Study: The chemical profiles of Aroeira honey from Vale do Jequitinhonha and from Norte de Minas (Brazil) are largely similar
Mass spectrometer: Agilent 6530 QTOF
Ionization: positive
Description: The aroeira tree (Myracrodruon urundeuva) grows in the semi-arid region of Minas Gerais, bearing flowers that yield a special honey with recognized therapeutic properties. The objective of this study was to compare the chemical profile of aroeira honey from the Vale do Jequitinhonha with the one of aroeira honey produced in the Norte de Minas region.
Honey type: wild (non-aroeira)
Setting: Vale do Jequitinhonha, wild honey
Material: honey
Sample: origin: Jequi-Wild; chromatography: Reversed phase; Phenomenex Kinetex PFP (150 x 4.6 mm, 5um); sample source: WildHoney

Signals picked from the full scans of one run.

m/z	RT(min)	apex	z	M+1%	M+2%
147.083	2.76	9.9e2	-	-	-
270.967	2.77	3.5e3	-	-	-
274.092	2.77	1.9e3	-	-	-
101.008	2.77	1.8e3	-	-	-
146.022	2.77	1.8e3	-	-	-
140.986	2.77	1.8e3	-	-	-
159.025	2.77	1.6e3	-	-	-
140.963	2.77	1.5e3	-	-	-
110.072	2.77	1.4e3	-	-	-
241.030	2.78	1.8e3	-	-	-
264.075	2.78	1.7e3	-	-	-
510.149	2.78	1.3e3	-	-	-
109.065	2.78	1.2e3	-	-	-
140.023	2.78	1.1e3	-	-	-
548.151	2.78	1.0e3	-	-	-
126.948	2.79	3.9e3	-	-	-
173.030	2.79	3.0e3	-	-	-
293.170	2.79	2.9e3	-	-	-
176.032	2.79	1.7e3	-	-	-
171.022	2.79	1.5e3	-	-	-
544.139	2.79	1.4e3	-	-	-
370.136	2.79	1.2e3	-	-	-
435.018	2.79	1.2e3	-	-	-
337.162	2.79	2.5e3	-	-	-
293.144	2.79	2.3e3	-	-	-
368.111	2.79	2.2e3	-	-	-
293.072	2.79	1.9e3	-	-	-
176.036	2.79	1.6e3	-	-	-
607.117	2.79	1.6e3	-	-	-
198.087	2.79	1.6e3	-	-	-
301.051	2.79	1.4e3	-	-	-
287.574	2.79	1.2e3	-	-	-
151.038	2.79	1.2e3	-	-	-
359.142	2.79	1.1e3	-	-	-
577.139	2.80	2.9e3	-	-	-
325.021	2.80	2.8e3	-	-	-
167.026	2.80	2.2e3	-	-	-
204.089	2.80	1.9e3	-	-	-
253.050	2.80	1.7e3	-	-	-
608.191	2.81	2.6e3	-	-	-
197.039	2.81	2.6e3	-	-	-
161.029	2.81	2.5e3	-	-	-
427.075	2.81	2.1e3	-	-	-
627.121	2.81	1.9e3	-	-	-
266.074	2.81	1.6e3	-	-	-
215.552	2.81	1.6e3	-	-	-
131.017	2.81	1.4e3	-	-	-
545.126	2.81	1.3e3	-	-	-
350.123	2.81	9.8e2	-	-	-
107.010	2.81	9.6e2	-	-	-
265.001	2.82	3.9e3	-	-	-
249.029	2.82	3.4e3	-	-	-
170.034	2.82	2.8e3	-	-	-
465.068	2.82	2.5e3	-	-	-
337.022	2.82	2.5e3	-	-	-
175.020	2.82	1.9e3	-	-	-
122.096	2.82	1.9e3	-	-	-
157.049	2.82	1.7e3	-	-	-
143.034	2.82	1.5e3	-	-	-
266.078	2.82	1.3e3	-	-	-
459.102	2.82	1.2e3	-	-	-
199.056	2.82	1.2e3	-	-	-
253.119	2.82	1.2e3	-	-	-
128.986	2.83	3.8e3	-	-	-
319.149	2.83	3.5e3	-	-	-
145.009	2.83	3.2e3	-	-	-
204.980	2.83	2.5e3	-	-	-
296.577	2.83	2.5e3	2	53	-
475.074	2.83	2.4e3	-	-	-
170.032	2.83	2.3e3	-	-	-
321.050	2.83	2.3e3	-	-	-
495.078	2.83	2.3e3	-	-	-
607.125	2.83	1.9e3	-	-	-
300.976	2.83	1.8e3	-	-	-
261.057	2.83	1.4e3	-	-	-
116.013	2.83	1.4e3	-	-	-
497.070	2.83	1.3e3	-	-	-
184.032	2.83	1.1e3	-	-	-
591.146	2.83	1.1e3	-	-	-
113.060	2.83	1.0e3	-	-	-
193.069	2.83	1.0e3	-	-	-
135.043	2.83	1.0e3	-	-	-
309.050	2.84	2.7e3	-	-	-
431.098	2.84	2.6e3	-	-	-
300.980	2.84	1.9e3	-	-	-
325.070	2.84	1.5e3	-	-	-
129.056	2.84	1.3e3	-	-	-
137.015	2.84	1.2e3	-	-	-
296.129	2.84	1.2e3	-	-	-
259.111	2.84	1.2e3	-	-	-
186.077	2.84	1.1e3	-	-	-
127.074	2.84	1.0e3	-	-	-
399.085	2.84	1.0e3	-	-	-
541.232	2.84	1.0e3	-	-	-
140.041	2.84	9.7e2	-	-	-
377.103	2.84	2.9e3	-	-	-
280.093	2.84	2.2e3	-	-	-
230.102	2.84	1.9e3	-	-	-
461.057	2.84	1.6e3	-	-	-
189.041	2.84	1.2e3	-	-	-
677.144	2.84	1.2e3	-	-	-
347.003	2.84	1.1e3	-	-	-
314.116	2.84	1.0e3	-	-	-
152.025	2.84	9.7e2	-	-	-
411.092	2.85	3.0e3	-	-	-
263.059	2.85	2.1e3	-	-	-
217.026	2.85	1.6e3	-	-	-
205.032	2.85	1.4e3	-	-	-
495.020	2.85	1.4e3	-	-	-
325.110	2.85	1.4e3	-	-	-
154.051	2.85	1.3e3	-	-	-
271.049	2.85	1.3e3	-	-	-
217.000	2.85	1.3e3	-	-	-
322.118	2.85	1.2e3	-	-	-
376.162	2.85	9.6e2	-	-	-
289.003	2.86	1.3e3	-	-	-
479.047	2.86	1.2e3	-	-	-
198.049	2.86	1.2e3	-	-	-
101.024	2.86	1.1e3	-	-	-
156.959	2.86	1.1e3	-	-	-
234.990	2.87	2.6e3	-	-	-
437.125	2.87	2.3e3	-	-	-
245.056	2.87	2.0e3	-	-	-
245.113	2.87	1.4e3	-	-	-
531.069	2.87	1.1e3	-	-	-
391.284	2.88	2.2e3	-	-	-
320.066	2.88	1.9e3	-	-	-
279.056	2.88	1.7e3	-	-	-
185.005	2.88	1.1e3	-	-	-
417.083	2.88	1.0e3	-	-	-
283.041	2.88	9.9e2	-	-	-
280.102	2.89	2.8e3	-	-	-
358.139	2.89	2.5e3	-	-	-
159.022	2.89	1.9e3	-	-	-
179.056	2.89	1.8e3	-	-	-
510.154	2.89	1.8e3	-	-	-
199.061	2.89	1.8e3	-	-	-
307.018	2.89	1.6e3	-	-	-
161.026	2.89	1.5e3	-	-	-
462.159	2.89	1.5e3	-	-	-
272.965	2.89	1.4e3	-	-	-
417.045	2.89	1.3e3	-	-	-
323.008	2.89	1.3e3	-	-	-
142.995	2.89	1.3e3	-	-	-
557.159	2.89	1.2e3	-	-	-
369.094	2.89	1.2e3	-	-	-
575.106	2.89	1.1e3	-	-	-
422.166	2.90	3.6e3	1	29	-
199.036	2.90	2.8e3	-	-	-
142.087	2.90	2.7e3	-	-	-
274.130	2.90	2.5e3	-	-	-
390.139	2.90	1.6e3	-	-	-
439.139	2.90	1.6e3	-	-	-
110.067	2.90	1.4e3	-	-	-
156.020	2.90	9.8e2	-	-	-
379.060	2.90	2.4e3	-	-	-
577.130	2.90	2.0e3	-	-	-
451.029	2.90	1.6e3	-	-	-
515.093	2.90	1.5e3	-	-	-
171.021	2.90	1.4e3	-	-	-
129.015	2.90	1.2e3	-	-	-
183.022	2.90	1.2e3	-	-	-
217.030	2.90	1.1e3	-	-	-
190.031	2.91	2.1e3	-	-	-
279.072	2.91	2.0e3	-	-	-
261.034	2.91	1.6e3	-	-	-
212.055	2.91	1.5e3	-	-	-
292.998	2.91	1.3e3	-	-	-
212.925	2.91	1.3e3	-	-	-
595.092	2.91	1.3e3	-	-	-
450.157	2.91	1.2e3	-	-	-
246.134	2.91	1.1e3	-	-	-
245.117	2.91	1.1e3	-	-	-
169.029	2.91	1.0e3	-	-	-
164.985	2.91	1.0e3	-	-	-
244.116	2.92	2.7e3	-	-	-
241.028	2.92	2.1e3	-	-	-
511.160	2.92	2.1e3	-	-	-
244.942	2.92	1.9e3	-	-	-
280.135	2.92	1.6e3	-	-	-
235.011	2.92	1.4e3	-	-	-
335.133	2.92	1.1e3	-	-	-
435.057	2.93	3.4e3	1	22	49
208.040	2.93	1.6e3	-	-	-
280.099	2.94	2.4e3	-	-	-
168.065	2.94	1.6e3	-	-	-
211.019	2.94	1.2e3	-	-	-
227.053	2.94	1.1e3	-	-	-
290.122	2.94	1.1e3	-	-	-
234.065	2.94	1.0e3	-	-	-
129.055	2.94	1.0e3	-	-	-
309.126	2.94	1.0e3	-	-	-
112.992	2.95	1.7e3	-	-	-
123.044	2.95	1.1e3	-	-	-
453.032	2.95	1.1e3	-	-	-
399.086	2.95	1.1e3	-	-	-
289.089	2.95	4.0e3	-	-	-
390.136	2.95	1.8e3	-	-	-
140.961	2.95	1.7e3	-	-	-
142.086	2.95	1.7e3	-	-	-
236.054	2.95	1.6e3	-	-	-
401.084	2.95	1.6e3	-	-	-
159.021	2.95	1.4e3	-	-	-
296.126	2.95	1.3e3	-	-	-
276.144	2.95	1.3e3	-	-	-
288.999	2.95	1.2e3	-	-	-
328.113	2.95	1.1e3	-	-	-
265.051	2.95	1.1e3	-	-	-
114.059	2.95	1.0e3	-	-	-
166.085	2.95	9.7e2	-	-	-
415.077	2.96	3.0e3	-	-	-
306.134	2.96	1.9e3	-	-	-
287.073	2.96	1.9e3	-	-	-
497.059	2.96	1.8e3	-	-	-
167.029	2.96	1.7e3	-	-	-
401.088	2.96	1.6e3	-	-	-
173.026	2.96	1.6e3	-	-	-
331.061	2.96	1.4e3	-	-	-
311.006	2.96	1.4e3	-	-	-
218.071	2.96	1.3e3	-	-	-
272.564	2.96	1.3e3	-	-	-
168.958	2.96	1.3e3	-	-	-
366.166	2.96	1.2e3	-	-	-
200.092	2.96	1.1e3	-	-	-
227.048	2.96	1.1e3	-	-	-
472.144	2.96	1.0e3	-	-	-
466.127	2.96	9.8e2	-	-	-
247.079	2.97	3.1e3	-	-	-
345.079	2.97	2.2e3	-	-	-
130.993	2.97	2.0e3	-	-	-
673.217	2.97	1.7e3	-	-	-
577.123	2.97	1.6e3	-	-	-
414.272	2.97	1.4e3	-	-	-
234.145	2.97	1.3e3	-	-	-
397.116	2.97	1.2e3	-	-	-
175.017	2.97	1.2e3	-	-	-
541.228	2.97	1.1e3	-	-	-
288.107	2.98	3.5e3	-	-	-
319.099	2.98	3.1e3	-	-	-
367.170	2.98	1.8e3	-	-	-
259.080	2.98	1.7e3	-	-	-
361.168	2.98	1.5e3	-	-	-
437.057	2.98	1.4e3	-	-	-
291.047	2.98	1.2e3	-	-	-
191.539	2.98	9.7e2	-	-	-
344.135	2.98	9.5e2	-	-	-
288.109	2.99	3.0e3	-	-	-
205.031	2.99	1.1e3	-	-	-
137.018	2.99	1.0e3	-	-	-
563.140	2.99	9.8e2	-	-	-
349.069	3.00	1.9e3	-	-	-
332.969	3.00	1.4e3	-	-	-
322.152	3.00	1.1e3	-	-	-
152.024	3.00	1.1e3	-	-	-
510.151	3.00	2.3e3	-	-	-
233.031	3.00	1.8e3	-	-	-
150.078	3.00	1.7e3	-	-	-
272.113	3.00	1.7e3	-	-	-
277.085	3.00	1.5e3	-	-	-
427.073	3.00	1.5e3	-	-	-
293.052	3.00	1.2e3	-	-	-
376.162	3.00	1.1e3	-	-	-
164.986	3.00	1.1e3	-	-	-
466.121	3.00	1.1e3	-	-	-
346.112	3.01	1.8e3	-	-	-
301.017	3.01	1.1e3	-	-	-
442.189	3.01	1.1e3	-	-	-
481.153	3.01	1.0e3	-	-	-
283.039	3.01	9.5e2	-	-	-
231.047	3.02	2.6e3	-	-	-
316.996	3.02	2.3e3	-	-	-
126.970	3.02	1.7e3	-	-	-
346.109	3.02	1.6e3	-	-	-
218.104	3.02	1.1e3	-	-	-
302.084	3.02	1.1e3	-	-	-
353.302	3.02	1.0e3	-	-	-
112.084	3.03	2.0e3	-	-	-
481.106	3.03	1.4e3	-	-	-
142.944	3.03	1.1e3	-	-	-
122.097	3.04	3.0e3	-	-	-
318.153	3.04	1.4e3	-	-	-
379.060	3.04	1.3e3	-	-	-
432.149	3.04	1.1e3	-	-	-
436.195	3.04	9.6e2	-	-	-
172.097	3.05	3.4e3	-	-	-
302.144	3.05	3.2e3	-	-	-
330.086	3.05	1.7e3	-	-	-
149.063	3.05	1.5e3	-	-	-
293.046	3.05	1.4e3	-	-	-
159.025	3.05	1.3e3	-	-	-
634.194	3.05	1.2e3	-	-	-
113.058	3.05	9.7e2	-	-	-
141.005	3.05	9.5e2	-	-	-
258.133	3.06	3.2e3	-	-	-
310.090	3.06	3.1e3	1	24	-
525.141	3.06	2.1e3	-	-	-
270.098	3.06	2.0e3	-	-	-
295.033	3.06	1.6e3	-	-	-
136.989	3.06	1.4e3	-	-	-
265.023	3.06	3.0e3	-	-	-
393.100	3.06	2.4e3	-	-	-
330.117	3.06	1.3e3	-	-	-
315.154	3.06	9.5e2	-	-	-
219.048	3.07	3.8e3	-	-	-
287.075	3.07	1.6e3	-	-	-
302.085	3.07	1.5e3	-	-	-
433.023	3.07	1.3e3	-	-	-
167.032	3.07	1.3e3	-	-	-
441.802	3.07	1.2e3	-	-	-
295.030	3.07	1.1e3	-	-	-
417.085	3.08	1.3e3	-	-	-
401.085	3.08	1.0e3	-	-	-
329.170	3.08	1.0e3	-	-	-
377.105	3.09	3.0e3	-	-	-
342.148	3.09	2.2e3	-	-	-
114.969	3.09	1.3e3	-	-	-
431.065	3.09	1.2e3	-	-	-
100.957	3.09	1.0e3	-	-	-
212.925	3.09	1.0e3	-	-	-
112.077	3.10	2.9e3	-	-	-
256.082	3.10	2.2e3	-	-	-
241.029	3.10	2.0e3	-	-	-
196.061	3.10	1.8e3	-	-	-
577.128	3.10	1.1e3	-	-	-
474.159	3.10	1.1e3	-	-	-
320.101	3.10	1.0e3	-	-	-
252.956	3.11	1.5e3	-	-	-
189.012	3.11	1.2e3	-	-	-
336.067	3.11	1.2e3	-	-	-
254.993	3.11	1.1e3	-	-	-
114.058	3.11	1.0e3	-	-	-
214.109	3.11	9.8e2	-	-	-
217.127	3.11	3.8e3	-	-	-
174.113	3.11	2.8e3	1	22	-
128.107	3.11	2.6e3	-	-	-
109.051	3.11	2.6e3	-	-	-
292.104	3.11	2.1e3	-	-	-
144.981	3.11	1.7e3	-	-	-
312.109	3.11	1.5e3	-	-	-
110.098	3.11	9.9e2	-	-	-
258.128	3.12	3.2e3	-	-	-
238.071	3.12	1.7e3	-	-	-
178.070	3.12	1.1e3	-	-	-
156.101	3.13	2.5e3	-	-	-
507.129	3.13	1.6e3	-	-	-
182.998	3.13	1.5e3	-	-	-
673.214	3.13	1.2e3	-	-	-
226.070	3.13	9.9e2	-	-	-
263.180	3.14	1.6e3	-	-	-
114.092	3.14	1.3e3	-	-	-
235.082	3.14	1.3e3	-	-	-
154.089	3.14	1.1e3	-	-	-
236.146	3.14	1.0e3	-	-	-
498.151	3.14	9.8e2	-	-	-
242.103	3.15	3.9e3	-	-	-
168.066	3.15	3.7e3	-	-	-
161.067	3.15	3.7e3	-	-	-
382.136	3.15	1.8e3	-	-	-
160.099	3.15	1.4e3	-	-	-
170.082	3.15	1.4e3	-	-	-
393.102	3.15	1.3e3	-	-	-
466.126	3.16	2.0e3	-	-	-
259.078	3.16	1.1e3	-	-	-
223.060	3.16	1.0e3	-	-	-
207.031	3.16	9.5e2	-	-	-
333.078	3.17	1.7e3	-	-	-
199.036	3.17	1.3e3	-	-	-
254.996	3.17	1.2e3	-	-	-
304.075	3.17	1.1e3	-	-	-
487.095	3.17	1.0e3	-	-	-
196.097	3.17	9.9e2	-	-	-
127.073	3.17	1.2e3	-	-	-
358.150	3.17	1.0e3	-	-	-
146.081	3.18	2.3e3	-	-	-
180.976	3.18	1.8e3	-	-	-
290.133	3.18	1.0e3	-	-	-
453.107	3.18	9.5e2	-	-	-
377.071	3.19	2.4e3	-	-	-
235.138	3.19	1.4e3	-	-	-
130.994	3.19	1.3e3	-	-	-
297.241	3.19	1.3e3	-	-	-
104.009	3.19	1.2e3	-	-	-
265.022	3.20	2.5e3	-	-	-
282.142	3.20	1.3e3	-	-	-
141.005	3.20	1.1e3	-	-	-
122.966	3.20	1.0e3	-	-	-
129.012	3.20	1.0e3	-	-	-
157.097	3.21	2.5e3	-	-	-
330.155	3.21	1.9e3	-	-	-
246.132	3.21	1.6e3	-	-	-
288.108	3.21	1.4e3	-	-	-
144.067	3.21	1.2e3	-	-	-
382.145	3.21	1.1e3	-	-	-
479.138	3.21	1.1e3	-	-	-
412.145	3.21	1.1e3	-	-	-
254.993	3.21	1.0e3	-	-	-
805.259	3.22	1.6e3	1	39	-
393.098	3.22	1.5e3	-	-	-
166.959	3.22	1.2e3	-	-	-
144.065	3.22	1.1e3	-	-	-
